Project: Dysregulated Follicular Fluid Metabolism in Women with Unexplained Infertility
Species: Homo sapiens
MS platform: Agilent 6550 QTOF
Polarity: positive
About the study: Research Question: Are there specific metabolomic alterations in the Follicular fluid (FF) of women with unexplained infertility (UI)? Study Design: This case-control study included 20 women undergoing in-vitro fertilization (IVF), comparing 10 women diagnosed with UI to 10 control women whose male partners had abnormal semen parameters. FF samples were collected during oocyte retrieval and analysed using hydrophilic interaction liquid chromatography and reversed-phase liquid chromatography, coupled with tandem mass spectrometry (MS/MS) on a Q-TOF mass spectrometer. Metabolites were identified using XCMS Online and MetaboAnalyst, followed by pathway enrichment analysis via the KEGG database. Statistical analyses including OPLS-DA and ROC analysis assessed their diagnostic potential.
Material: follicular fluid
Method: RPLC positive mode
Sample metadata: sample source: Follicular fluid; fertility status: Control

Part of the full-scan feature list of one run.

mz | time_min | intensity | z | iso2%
352.3545 | 10.17 | 2.8e3 | - | -
482.4142 | 10.17 | 2.7e3 | - | -
268.2611 | 10.17 | 2.0e3 | - | -
213.1628 | 10.17 | 2.0e3 | - | -
419.3456 | 10.22 | 1.0e4 | 1 | -
181.1576 | 10.22 | 1.0e4 | - | -
354.3694 | 10.22 | 7.9e3 | - | -
397.3439 | 10.22 | 7.6e3 | - | -
381.3115 | 10.22 | 7.1e3 | - | -
395.3830 | 10.22 | 6.8e3 | - | -
578.4143 | 10.22 | 6.5e3 | 1 | -
367.3337 | 10.22 | 5.8e3 | - | -
443.3851 | 10.22 | 5.5e3 | 1 | -
393.3659 | 10.22 | 5.5e3 | - | -
485.3906 | 10.22 | 5.0e3 | - | -
389.3376 | 10.22 | 4.9e3 | - | -
587.4229 | 10.22 | 4.7e3 | - | -
499.3696 | 10.22 | 4.5e3 | - | -
631.4435 | 10.22 | 4.3e3 | - | -
199.1678 | 10.22 | 3.6e3 | - | -
205.1572 | 10.22 | 3.5e3 | - | -
443.3453 | 10.22 | 3.4e3 | - | -
605.4351 | 10.22 | 3.0e3 | - | -
441.3704 | 10.22 | 2.8e3 | - | -
187.1467 | 10.22 | 2.7e3 | - | -
538.4248 | 10.28 | 1.0e4 | - | -
613.4364 | 10.28 | 8.7e3 | 1 | -
478.4193 | 10.28 | 7.4e3 | - | -
447.3771 | 10.28 | 7.4e3 | 1 | -
583.2493 | 10.28 | 6.9e3 | - | -
353.3392 | 10.28 | 5.4e3 | - | -
456.4359 | 10.28 | 4.8e3 | - | -
461.3931 | 10.28 | 4.7e3 | - | -
607.4474 | 10.28 | 4.1e3 | - | -
458.4519 | 10.28 | 4.1e3 | - | -
455.3448 | 10.28 | 4.0e3 | - | -
121.1006 | 10.28 | 3.9e3 | - | -
368.2310 | 10.28 | 3.9e3 | - | -
127.1473 | 10.28 | 3.3e3 | - | -
394.3537 | 10.28 | 3.3e3 | - | -
609.4691 | 10.28 | 3.2e3 | - | -
508.4351 | 10.28 | 3.2e3 | - | -
335.2917 | 10.28 | 3.0e3 | - | -
457.3608 | 10.35 | 1.0e4 | 1 | -
571.4288 | 10.35 | 8.9e3 | 1 | -
520.4287 | 10.35 | 8.9e3 | - | -
277.2143 | 10.35 | 8.8e3 | - | -
603.5133 | 10.35 | 8.6e3 | - | -
487.4101 | 10.35 | 7.3e3 | - | -
656.5408 | 10.35 | 6.6e3 | - | -
295.2243 | 10.35 | 6.3e3 | - | -
337.3080 | 10.35 | 6.1e3 | - | -
554.4761 | 10.35 | 5.8e3 | - | -
466.4192 | 10.35 | 5.1e3 | - | -
261.2190 | 10.35 | 5.0e3 | - | -
341.3567 | 10.35 | 4.9e3 | - | -
133.1005 | 10.35 | 4.8e3 | - | -
470.4488 | 10.35 | 4.7e3 | - | -
645.4901 | 10.35 | 4.6e3 | - | -
498.4446 | 10.35 | 4.6e3 | - | -
337.3418 | 10.35 | 4.5e3 | - | -
433.3276 | 10.35 | 4.5e3 | - | -
654.5252 | 10.35 | 4.4e3 | - | -
607.2474 | 10.35 | 3.7e3 | - | -
175.1469 | 10.35 | 3.5e3 | - | -
634.4982 | 10.35 | 3.5e3 | - | -
221.1521 | 10.35 | 3.5e3 | - | -
452.4030 | 10.35 | 3.4e3 | - | -
179.1419 | 10.35 | 3.4e3 | - | -
652.5057 | 10.35 | 3.4e3 | - | -
554.4311 | 10.35 | 3.2e3 | - | -
275.1619 | 10.35 | 3.1e3 | - | -
479.4069 | 10.35 | 3.0e3 | - | -
107.0845 | 10.35 | 2.9e3 | - | -
528.4584 | 10.35 | 2.4e3 | - | -
541.4570 | 10.39 | 9.1e3 | - | -
488.3931 | 10.39 | 8.2e3 | 1 | -
105.0690 | 10.39 | 8.0e3 | - | -
109.1006 | 10.39 | 7.7e3 | - | -
313.2711 | 10.39 | 7.6e3 | - | -
475.2933 | 10.39 | 7.5e3 | - | -
652.5520 | 10.39 | 6.2e3 | - | -
161.1311 | 10.39 | 5.8e3 | - | -
119.0852 | 10.39 | 5.7e3 | - | -
595.4299 | 10.39 | 5.6e3 | 1 | -
459.3775 | 10.39 | 5.6e3 | - | -
510.4462 | 10.39 | 5.6e3 | - | -
527.4018 | 10.39 | 5.5e3 | - | -
555.4359 | 10.39 | 5.2e3 | - | -
449.3923 | 10.39 | 5.2e3 | - | -
461.3572 | 10.39 | 4.9e3 | - | -
484.4309 | 10.39 | 4.8e3 | - | -
147.1159 | 10.39 | 4.8e3 | - | -
624.4466 | 10.39 | 4.6e3 | - | -
123.1160 | 10.39 | 4.4e3 | - | -
135.1161 | 10.39 | 4.2e3 | - | -
499.4463 | 10.39 | 4.0e3 | - | -
149.1313 | 10.39 | 3.8e3 | - | -
137.1319 | 10.39 | 3.6e3 | - | -
653.5448 | 10.39 | 3.2e3 | - | -
